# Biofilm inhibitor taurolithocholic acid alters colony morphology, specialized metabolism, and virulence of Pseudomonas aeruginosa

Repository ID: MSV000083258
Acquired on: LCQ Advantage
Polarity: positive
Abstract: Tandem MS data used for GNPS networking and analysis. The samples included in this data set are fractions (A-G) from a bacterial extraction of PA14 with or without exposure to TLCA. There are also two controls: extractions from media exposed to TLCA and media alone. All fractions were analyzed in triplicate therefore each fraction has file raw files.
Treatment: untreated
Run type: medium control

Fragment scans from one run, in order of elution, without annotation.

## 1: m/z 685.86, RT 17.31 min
685.82  8%; 667.50  10%;
445.78  7%; 430.75  36%;
429.78  100%; 428.84  84%;
360.48  8%; 359.47  9%;
358.37  14%; 355.79  8%;
354.89  16%

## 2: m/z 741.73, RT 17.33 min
741.79  100%; 695.25  40%;
665.97  21%; 592.09  20%;
555.54  56%; 496.18  46%;
474.44  18%

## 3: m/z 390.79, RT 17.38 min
278.62  80%; 260.38  18%;
166.64  46%; 148.85  100%

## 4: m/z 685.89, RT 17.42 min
685.79  8%; 667.56  10%;
460.46  3%; 445.83  4%;
430.76  59%; 429.77  100%;
428.79  84%; 372.74  4%;
360.50  8%; 359.60  10%;
358.91  10%; 358.26  14%;
356.75  7%; 355.73  9%;
354.79  9%; 298.93  6%

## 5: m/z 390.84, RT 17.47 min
278.60  80%; 260.54  16%;
259.91  10%; 166.61  47%;
148.88  100%; 112.31  4%

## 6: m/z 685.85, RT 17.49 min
686.00  4%; 667.65  6%;
651.50  4%; 445.77  11%;
430.76  76%; 429.81  100%;
428.81  93%; 370.97  3%;
360.40  25%; 359.58  15%;
358.56  23%; 356.80  8%;
356.02  10%; 354.79  12%

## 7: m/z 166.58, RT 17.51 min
166.80  100%; 152.52  10%;
149.63  4%; 148.69  42%;
147.51  2%; 138.73  3%;
137.70  2%; 135.60  2%;
134.71  4%; 130.91  2%;
124.82  2%; 122.84  2%;
119.99  3%; 108.57  1%;
106.98  2%; 104.63  5%

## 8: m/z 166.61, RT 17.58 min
166.72  100%; 164.90  9%;
152.37  9%; 149.83  5%;
148.70  71%; 147.31  8%;
138.73  23%; 137.47  12%;
134.26  2%; 131.71  5%;
125.11  5%; 120.76  6%;
110.79  7%; 109.87  2%;
106.94  4%; 104.75  8%;
86.75  4%; 78.79  10%

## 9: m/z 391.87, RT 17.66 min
279.74  4%; 278.62  100%;
260.37  64%; 258.98  5%;
166.63  33%; 148.85  79%;
112.44  3%

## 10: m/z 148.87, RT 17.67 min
148.87  100%; 146.51  1%;
134.23  3%; 130.67  8%;
119.61  1%; 116.62  7%;
115.91  1%; 85.87  2%;
72.65  1%

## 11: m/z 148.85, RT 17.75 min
148.86  100%; 147.16  3%;
134.34  7%; 130.36  11%;
119.76  1%; 116.54  4%;
115.83  3%; 104.99  1%;
72.90  1%; 56.65  1%

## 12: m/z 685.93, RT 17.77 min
685.75  12%; 667.64  4%;
657.53  3%; 445.90  5%;
430.78  77%; 429.80  100%;
428.79  70%; 360.54  15%;
359.52  12%; 358.39  21%;
357.09  4%; 355.85  12%;
354.80  11%; 326.98  4%;
284.54  4%; 225.77  4%
